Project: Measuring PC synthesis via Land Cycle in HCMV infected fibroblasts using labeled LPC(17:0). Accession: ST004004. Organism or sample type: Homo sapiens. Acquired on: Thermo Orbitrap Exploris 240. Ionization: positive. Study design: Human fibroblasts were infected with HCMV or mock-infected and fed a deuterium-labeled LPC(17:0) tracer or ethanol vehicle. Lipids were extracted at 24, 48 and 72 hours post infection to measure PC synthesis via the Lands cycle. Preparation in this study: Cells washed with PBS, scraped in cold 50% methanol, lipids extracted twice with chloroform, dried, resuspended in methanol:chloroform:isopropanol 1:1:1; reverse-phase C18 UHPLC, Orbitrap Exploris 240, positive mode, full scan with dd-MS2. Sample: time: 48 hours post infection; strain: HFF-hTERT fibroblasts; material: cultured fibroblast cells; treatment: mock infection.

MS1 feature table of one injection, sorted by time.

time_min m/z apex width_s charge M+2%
8.71 621.485 8.9e4 3 - -
8.71 583.530 7.6e4 3 - -
8.71 570.550 7.3e4 4 - -
8.71 429.089 7.1e4 48 - -
8.71 818.603 6.7e4 5 - -
8.71 507.366 5.5e4 33 - -
8.71 767.560 5.1e4 9 - -
8.71 621.545 4.9e4 4 - -
8.72 868.679 5.4e5 13 1 -
8.72 860.696 3.0e5 4 1 -
8.72 694.719 2.2e5 4 1 -
8.72 838.714 2.2e5 4 1 -
8.72 667.527 2.0e5 4 1 -
8.72 721.596 1.3e5 4 1 -
8.72 660.612 1.0e5 6 1 -
8.72 895.642 9.7e4 11 - -
8.72 850.668 9.2e4 12 1 -
8.72 732.650 8.4e4 3 - -
8.72 890.661 7.7e4 9 - -
8.72 692.655 7.4e4 3 - -
8.72 885.710 7.1e4 11 - -
8.72 873.711 7.0e4 9 1 -
8.72 853.653 6.7e4 9 - -
8.72 792.670 5.2e4 11 - -
8.73 851.698 5.1e5 8 1 -
8.73 662.572 2.9e5 5 1 -
8.73 830.668 2.8e5 11 1 20
8.73 784.622 2.5e5 7 1 -
8.73 746.666 2.2e5 4 1 -
8.73 716.641 1.0e5 4 - -
8.73 377.196 7.0e4 30 - -
8.73 558.421 4.9e4 13 - -
8.74 922.660 1.1e5 9 - -
8.74 900.656 6.8e4 8 - -
8.75 806.604 1.2e5 6 1 -
8.75 973.657 1.1e5 7 - -
8.75 835.666 7.2e4 8 - -
8.75 790.657 6.7e4 15 1 -
8.75 427.327 5.9e4 8 - -
8.76 808.667 1.7e5 7 1 -
8.76 919.689 9.1e4 12 1 -
8.76 892.760 9.0e4 6 1 -
8.76 918.696 7.9e4 17 - -
8.77 905.669 3.4e5 9 1 14
8.77 672.629 1.1e5 7 1 -
8.77 694.611 7.3e4 3 - -
8.77 923.662 6.7e4 10 - -
8.77 749.750 5.8e4 5 - -
8.77 654.619 5.7e4 5 - -
8.78 931.686 7.4e4 11 1 -
8.78 846.682 6.0e4 7 - -
8.78 332.321 6.0e4 4 - -
8.79 650.572 1.3e5 4 1 -
8.79 522.524 1.1e5 4 1 -
8.79 734.667 8.2e4 4 - -
8.79 355.070 7.1e4 47 - -
8.79 548.504 6.7e4 4 - -
8.80 863.697 4.3e5 11 1 -
8.80 631.603 3.8e5 4 1 -
8.80 636.559 2.9e5 4 1 -
8.80 610.614 1.8e5 5 1 -
8.80 655.527 9.1e4 4 - -
8.80 344.321 5.5e4 3 - -
8.80 689.589 5.4e4 4 - -
8.81 710.666 5.9e5 4 1 14
8.81 836.696 3.9e5 4 - -
8.81 715.697 2.7e5 4 1 -
8.81 706.613 1.6e5 5 1 -
8.81 596.566 1.1e5 5 1 -
8.82 814.714 4.3e5 4 - -
8.82 856.679 3.8e5 11 1 -
8.82 591.535 3.1e5 5 1 -
8.82 894.695 2.6e5 16 1 -
8.82 802.633 2.6e5 7 - -
8.82 660.632 1.6e5 4 1 -
8.82 816.649 1.3e5 7 - -
8.82 696.650 1.0e5 5 1 -
8.82 643.621 7.7e4 3 - -
8.82 668.619 7.1e4 5 1 -
8.82 306.277 6.5e4 26 - -
8.82 804.639 6.4e4 8 - -
8.82 761.750 6.4e4 3 - -
8.82 688.588 5.7e4 3 - -
8.82 754.671 5.5e4 3 - -
8.82 654.640 5.2e4 6 - -
8.83 826.668 1.4e5 19 1 -
8.83 776.652 1.1e5 9 - -
8.83 824.614 8.7e4 6 1 -
8.83 751.563 6.9e4 8 - -
8.83 546.360 4.8e4 8 - -
8.86 772.621 1.7e5 8 - -
8.86 850.630 1.2e5 8 - -
8.86 834.637 6.3e4 6 - -
8.87 716.640 5.2e5 4 1 15
8.87 800.734 4.4e5 5 1 15
8.87 658.611 3.7e5 4 1 -
8.87 828.648 2.9e5 6 1 -
8.87 737.750 2.8e5 5 1 -
8.87 681.603 2.7e5 4 1 23
8.87 749.728 1.6e5 3 1 -
8.87 862.713 1.5e5 6 - -
8.87 840.730 1.0e5 4 - -
8.87 763.749 8.7e4 4 - -
8.87 794.604 8.0e4 7 - -
8.87 618.618 7.4e4 4 - -
8.87 648.610 7.0e4 3 - -
8.87 762.752 5.0e4 4 - -
8.87 538.163 4.9e4 4 - -
8.87 489.415 4.9e4 14 - -
8.88 709.718 1.3e5 4 1 -
8.88 664.624 6.4e4 5 - -
8.88 758.687 5.3e4 4 - -
8.88 462.146 4.9e4 9 - -
8.89 802.668 2.0e5 13 - -
8.89 848.696 1.8e5 5 1 -
8.89 826.713 1.7e5 4 - -
8.89 851.634 6.7e4 6 - -
8.89 884.701 6.0e4 12 - -
8.89 872.612 5.6e4 4 - -
8.90 715.509 1.5e5 4 - -
8.90 724.645 9.0e4 4 1 -
8.90 810.636 6.8e4 13 - -
8.90 212.201 5.2e4 51 - -
8.90 906.698 5.1e4 9 - -
8.91 669.578 3.1e5 3 - -
8.91 882.694 2.4e5 14 - -
8.91 663.495 2.0e5 5 1 -
8.91 577.517 1.3e5 5 - -
8.91 625.540 1.2e5 5 1 -
8.91 555.535 1.1e5 4 - -
8.91 537.523 1.1e5 3 - -
8.91 624.558 8.9e4 3 - -
8.91 656.655 8.1e4 4 - -
8.91 736.681 7.4e4 8 - -
8.91 811.640 7.2e4 6 - -
8.91 695.612 7.0e4 4 - -
8.91 503.108 5.0e4 11 - -
8.92 664.588 2.3e5 6 - -
8.92 707.702 1.7e5 4 - -
8.92 652.588 1.5e5 6 1 -
8.92 657.543 8.6e4 9 - -
8.92 781.576 6.7e4 11 - -
8.92 703.697 6.2e4 4 - -
8.93 735.734 5.3e5 4 1 -
8.93 696.607 3.0e5 4 1 -
8.93 686.585 1.7e5 4 - -
8.93 612.608 1.6e5 5 - -
8.93 692.666 1.5e5 4 1 -
8.93 774.749 1.5e5 4 - -
8.93 1318.231 1.3e5 3 1 -
8.93 738.599 1.3e5 4 1 -
8.93 761.730 1.2e5 4 - -
8.93 613.611 1.2e5 4 - -
8.93 1295.148 1.0e5 4 - -
8.93 907.685 7.1e4 9 - -
8.93 732.582 6.5e4 3 - -
8.93 707.541 5.2e4 6 - -
8.94 775.746 5.8e5 4 1 19
8.94 674.625 4.4e5 4 1 -
8.94 327.289 4.1e5 4 1 -
8.94 793.757 1.2e5 6 - -
8.94 692.636 1.2e5 3 - -
8.94 721.719 9.9e4 5 1 -
8.94 906.259 9.8e4 6 1 43
8.94 584.566 8.6e4 4 - -
8.94 728.569 7.0e4 3 - -
8.94 620.607 6.2e4 3 - -
8.94 789.763 5.9e4 6 - -
8.95 1267.149 5.2e5 4 1 35
8.95 663.534 1.9e5 5 1 -
8.95 1244.060 1.4e5 4 1 -
8.95 883.698 1.3e5 12 - -
8.95 803.672 1.3e5 13 - -
8.95 534.524 9.6e4 4 - -
8.95 277.180 6.7e4 31 - -
8.95 431.243 5.1e4 12 - -
8.96 635.501 6.0e5 5 1 -
8.96 687.515 5.6e5 4 1 -
8.96 742.673 3.7e5 6 1 15
8.96 597.545 3.4e5 4 1 -
8.96 641.583 2.4e5 4 - -
8.96 658.579 2.0e5 4 1 18
8.96 756.689 1.7e5 6 1 -
8.96 845.737 1.4e5 8 - -
8.96 628.587 1.4e5 6 - -
8.96 1009.803 1.3e5 4 1 -
8.96 887.726 9.9e4 11 1 -
8.96 876.684 9.6e4 9 - -
8.96 823.490 7.4e4 4 - -
8.96 786.679 7.3e4 6 - -
8.96 685.517 6.9e4 4 - -
8.96 665.461 6.1e4 35 - -
8.96 1004.849 5.5e4 3 - -
8.96 852.649 4.9e4 4 - -
8.97 670.635 3.0e5 4 1 -
8.97 1211.109 2.1e5 3 1 -
8.97 840.702 2.1e5 9 - -
8.97 677.486 1.7e5 4 1 26
8.97 755.503 1.7e5 5 1 -
8.97 681.499 1.3e5 4 - -
8.97 749.485 1.1e5 5 - -
8.97 696.650 1.1e5 5 - -
8.97 824.698 5.6e4 11 - -
8.97 225.196 5.6e4 30 - -
8.97 799.640 5.5e4 6 - -
8.98 704.504 1.5e5 3 - -
8.98 865.713 1.3e5 12 1 -
8.98 1187.998 6.2e4 3 - -
8.99 844.680 3.2e5 12 1 25
8.99 868.761 1.2e5 4 1 -
8.99 856.734 9.7e4 14 - -
8.99 601.564 9.1e4 4 - -
8.99 676.658 7.7e4 4 - -
8.99 829.688 6.5e4 17 - -
8.99 800.617 5.8e4 8 - -
8.99 921.714 5.2e4 20 - -
8.99 550.217 4.8e4 27 - -
9.00 680.703 4.4e5 4 1 12
9.00 784.666 2.4e5 4 1 -
9.00 666.687 1.5e5 3 - -
9.00 606.618 1.2e5 4 - -
9.00 682.671 9.6e4 3 - -
9.00 766.655 9.2e4 11 - -
9.00 638.656 7.0e4 4 - -
9.00 506.421 5.4e4 3 - -
9.00 527.320 5.1e4 8 - -
9.00 788.545 5.0e4 12 - -
9.00 850.667 5.0e4 3 - -
9.01 603.533 1.2e5 6 1 -
9.02 828.684 1.2e5 21 - -
9.02 620.494 1.0e5 43 - -
9.02 563.540 8.8e4 5 - -
9.03 664.588 3.4e5 4 1 11
9.03 669.543 2.2e5 5 1 -
9.03 646.611 1.7e5 4 1 -
9.03 725.749 1.2e5 4 1 -
9.03 668.655 1.1e5 6 1 -
9.03 850.712 8.4e4 6 - -
9.03 685.436 4.9e4 23 - -
9.03 661.517 4.8e4 4 - -
9.04 674.646 3.3e5 5 1 -
9.04 656.635 2.2e5 4 1 -
9.04 748.682 2.1e5 5 1 -
9.04 855.731 1.8e5 11 - -
9.04 710.665 1.3e5 5 1 -
9.04 682.635 7.8e4 6 - -
9.04 828.731 6.4e4 4 - -
9.04 714.652 4.9e4 6 - -
9.06 696.628 1.4e5 5 1 -
9.06 339.289 1.2e5 7 - -
9.06 536.540 5.3e4 4 - -
9.07 605.551 4.2e5 6 1 -
9.07 872.701 1.0e5 11 1 -
9.07 775.767 8.2e4 5 - -
9.07 691.527 4.8e4 6 - -
9.08 776.769 7.2e4 5 - -
9.08 752.676 6.9e4 6 - -
9.08 808.619 5.2e4 6 - -
9.09 632.634 2.6e5 4 1 -
9.09 690.603 5.3e4 6 1 -
9.10 870.695 5.7e5 13 1 -
9.10 737.750 5.1e5 4 1 15
9.10 772.274 3.9e5 4 1 54
9.10 740.677 3.7e5 6 1 -
9.10 777.762 2.3e5 4 1 -
9.10 509.456 1.8e5 5 1 -
9.10 763.746 1.3e5 3 - -
9.10 852.683 1.3e5 15 1 -
9.10 786.637 1.2e5 7 1 -
9.10 862.712 8.5e4 5 - -
9.10 668.583 8.5e4 9 1 -
9.10 676.641 8.5e4 4 1 -
9.10 810.683 7.1e4 5 - -
9.10 879.702 6.7e4 11 - -
9.10 876.765 6.2e4 13 - -
9.10 843.667 5.2e4 7 - -
9.10 898.717 4.8e4 18 - -
9.11 658.611 5.3e5 4 1 23
9.11 792.671 1.0e5 17 1 -
9.11 723.734 9.3e4 4 1 -
9.11 875.726 7.4e4 12 1 -
9.11 708.630 7.0e4 4 - -
9.11 709.632 6.5e4 3 - -
9.11 840.730 6.2e4 4 - -
9.12 369.352 5.3e4 4 - -
9.13 878.699 1.1e5 14 - -
9.13 607.567 1.1e5 4 1 -
9.13 920.711 7.8e4 21 - -
9.14 896.710 2.5e5 13 1 -
9.14 812.653 9.2e4 7 1 -
9.14 647.559 7.2e4 9 1 -
9.14 686.637 5.4e4 6 - -
9.15 763.767 2.3e5 4 1 21
9.15 591.532 1.7e5 4 1 -
9.15 551.540 1.3e5 4 1 -
9.15 569.551 1.2e5 4 1 -
9.15 670.670 8.1e4 4 1 -
9.15 789.762 5.5e4 4 1 -
9.15 606.619 5.1e4 4 - -
9.15 642.603 5.0e4 8 - -
9.16 644.634 5.2e5 4 1 10
9.16 684.630 3.3e5 6 - -
9.16 671.561 9.8e4 8 1 -
9.16 678.604 9.0e4 4 1 -
9.16 750.697 7.7e4 9 1 -
9.16 683.559 5.9e4 4 - -
9.17 666.603 1.7e5 8 1 -
9.17 832.735 8.5e4 11 - -
9.17 908.711 5.0e4 17 - -
9.19 633.543 4.4e5 5 1 8
9.19 628.587 3.1e5 6 1 11
9.19 685.634 1.7e5 7 - -
9.20 593.551 4.5e5 5 1 8
9.20 712.682 3.4e5 6 1 16
9.20 649.592 1.7e5 4 1 -
9.20 689.585 5.6e4 4 1 -
9.20 768.724 5.6e4 4 - -
9.20 424.218 5.2e4 28 - -
9.21 631.614 1.1e5 5 1 -
9.21 858.695 8.7e4 14 1 -
9.21 732.734 5.2e4 4 - -
9.21 857.746 5.1e4 11 1 -
9.22 676.661 1.5e5 5 1 -
9.24 906.260 5.8e5 4 1 76
9.25 830.664 2.1e5 5 1 19
9.27 660.629 1.5e5 4 1 -
9.27 739.766 1.4e5 4 1 -
9.27 852.646 9.3e4 5 1 -
9.27 620.634 7.1e4 4 1 -
9.28 654.603 5.0e4 6 - -
9.30 856.679 8.0e4 6 1 -
9.32 664.660 6.4e5 4 1 11
9.32 686.642 1.9e5 4 1 -
9.32 885.713 1.2e5 14 - -
9.32 889.741 8.8e4 16 1 -
9.32 646.650 7.7e4 4 1 -
9.32 804.683 6.2e4 9 - -
9.32 690.657 4.8e4 3 - -
9.33 777.761 4.5e5 4 1 15
9.33 737.750 3.6e5 4 1 -
9.33 676.640 2.2e5 4 1 -
9.33 765.782 1.4e5 4 1 -
9.33 614.623 1.2e5 5 1 -
9.33 776.765 1.1e5 4 - -
9.33 740.615 9.8e4 5 1 -
9.33 694.682 9.8e4 4 1 -
9.33 763.747 8.0e4 4 - -
9.33 688.601 7.7e4 4 1 -
9.33 759.574 7.5e4 7 - -
9.33 723.734 6.6e4 4 1 -
9.33 1322.266 5.5e4 3 - -
9.33 537.535 5.3e4 18 - -
9.33 716.634 5.0e4 4 - -
9.34 709.719 1.0e5 4 1 -
9.34 791.778 7.6e4 4 1 -
9.34 441.298 6.7e4 55 - -
9.34 694.653 6.3e4 3 1 -
9.34 710.645 5.1e4 5 - -
9.36 679.431 1.9e5 4 1 -
9.36 780.551 1.7e5 4 1 -
9.37 884.710 1.7e5 15 - -
9.38 777.782 2.5e5 4 1 -
9.38 605.548 1.0e5 4 1 -
9.38 565.554 7.4e4 3 - -
9.38 803.778 6.5e4 3 - -
9.39 684.687 5.9e4 3 - -
9.40 712.645 6.3e5 6 1 -
9.40 481.425 4.0e5 6 1 -
9.40 697.609 1.5e5 4 - -
9.40 583.566 9.7e4 4 - -
9.40 691.528 8.2e4 5 - -
9.41 509.456 4.3e5 5 1 -
9.42 814.714 1.4e5 4 - -
9.42 851.520 1.1e5 6 - -
9.42 735.573 8.6e4 8 - -
9.42 681.484 7.6e4 7 - -
9.42 738.546 6.7e4 4 - -
9.43 784.720 6.3e5 4 1 -
9.43 741.680 6.1e5 6 1 -
9.43 656.619 5.2e5 4 1 -
9.43 656.583 5.0e5 9 1 15
9.43 769.708 3.9e5 4 - -
9.43 1300.123 3.6e5 4 1 43
9.43 705.517 3.6e5 6 1 41
9.43 724.681 3.5e5 4 1 -
9.43 1037.835 2.7e5 4 1 -
9.43 1316.135 2.6e5 3 1 -
9.43 728.661 2.5e5 5 1 -
9.43 757.697 2.5e5 4 - -
9.43 732.534 2.2e5 6 1 -
9.43 830.699 2.2e5 9 1 38
9.43 1032.880 1.8e5 4 - -
9.43 700.631 1.8e5 4 1 -
9.43 572.437 1.7e5 4 - -
9.43 845.503 1.6e5 4 - -
9.43 910.726 1.6e5 6 - -
9.43 856.715 1.3e5 12 - -
9.43 285.279 1.3e5 3 - -
9.43 773.504 1.1e5 6 - -
9.43 610.410 1.0e5 6 - -
